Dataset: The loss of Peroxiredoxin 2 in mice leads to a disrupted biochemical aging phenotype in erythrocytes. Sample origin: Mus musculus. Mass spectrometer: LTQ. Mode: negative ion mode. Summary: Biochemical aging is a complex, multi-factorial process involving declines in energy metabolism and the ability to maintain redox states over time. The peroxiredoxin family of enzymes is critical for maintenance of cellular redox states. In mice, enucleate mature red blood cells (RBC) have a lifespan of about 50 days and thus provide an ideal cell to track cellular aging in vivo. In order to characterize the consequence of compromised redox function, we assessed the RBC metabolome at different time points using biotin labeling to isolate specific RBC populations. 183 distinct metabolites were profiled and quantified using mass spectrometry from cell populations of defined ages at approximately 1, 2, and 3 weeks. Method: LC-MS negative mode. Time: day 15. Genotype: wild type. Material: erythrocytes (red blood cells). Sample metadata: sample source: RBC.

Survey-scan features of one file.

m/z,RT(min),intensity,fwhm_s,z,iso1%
860.3,6.06,1.6e4,3,-,-
278.2,6.06,1.3e4,3,-,-
183.1,6.08,2.3e4,51,-,-
345.4,6.09,2.2e5,38,-,-
885.5,6.09,6.4e4,6,-,-
173.0,6.10,7.9e4,33,1,9
833.6,6.10,6.1e4,10,-,-
106.0,6.10,2.7e4,4,-,-
859.8,6.10,1.8e4,3,-,-
886.6,6.11,3.8e4,10,1,52
836.5,6.12,1.7e4,4,-,-
762.5,6.13,1.8e4,10,-,-
872.9,6.13,1.5e4,3,-,-
835.7,6.14,1.7e4,9,-,-
822.2,6.14,1.4e4,12,-,-
831.5,6.16,7.8e4,39,-,-
186.1,6.16,5.5e4,47,-,-
172.3,6.16,1.7e4,11,-,-
861.2,6.16,1.7e4,14,1,59
846.2,6.16,1.4e4,9,-,-
860.2,6.16,1.3e4,7,-,-
179.1,6.18,2.0e4,59,-,-
166.1,6.18,1.6e4,50,-,-
526.8,6.19,5.1e4,2,1,27
185.1,6.19,3.7e4,50,-,-
465.4,6.20,1.7e5,2,1,33
847.5,6.22,1.6e4,4,1,75
782.4,6.23,3.0e4,4,1,47
832.6,6.24,6.6e4,35,-,-
764.5,6.25,5.4e4,5,1,50
861.6,6.25,1.4e4,6,1,47
409.4,6.25,1.4e5,3,1,30
506.4,6.25,1.4e4,6,-,-
759.6,6.26,3.9e4,38,1,64
717.6,6.26,2.6e4,4,-,-
854.4,6.28,5.3e4,3,1,51
106.0,6.28,1.8e4,4,-,-
857.5,6.28,1.5e4,3,-,-
159.1,6.30,3.6e4,37,-,-
228.8,6.30,3.3e4,6,1,18
145.0,6.31,1.5e5,8,-,-
161.1,6.33,1.8e4,48,-,-
121.1,6.34,5.6e4,11,-,-
252.5,6.34,1.8e4,7,-,-
150.2,6.34,1.3e4,3,-,-
213.2,6.35,7.8e5,7,1,15
254.4,6.35,2.0e5,9,-,-
253.4,6.35,6.6e4,7,-,-
227.2,6.35,2.3e4,7,-,-
199.2,6.35,2.1e4,6,-,-
135.1,6.35,2.0e4,5,-,-
190.3,6.36,4.0e4,6,1,13
258.9,6.36,1.4e4,10,1,30
122.4,6.40,2.7e4,3,-,-
158.3,6.44,5.9e4,5,-,-
133.2,6.47,8.1e4,11,-,-
151.1,6.48,2.5e4,16,-,-
103.2,6.61,3.2e4,2,-,-
102.2,6.61,2.5e4,2,-,-
122.3,6.61,1.9e4,8,-,-
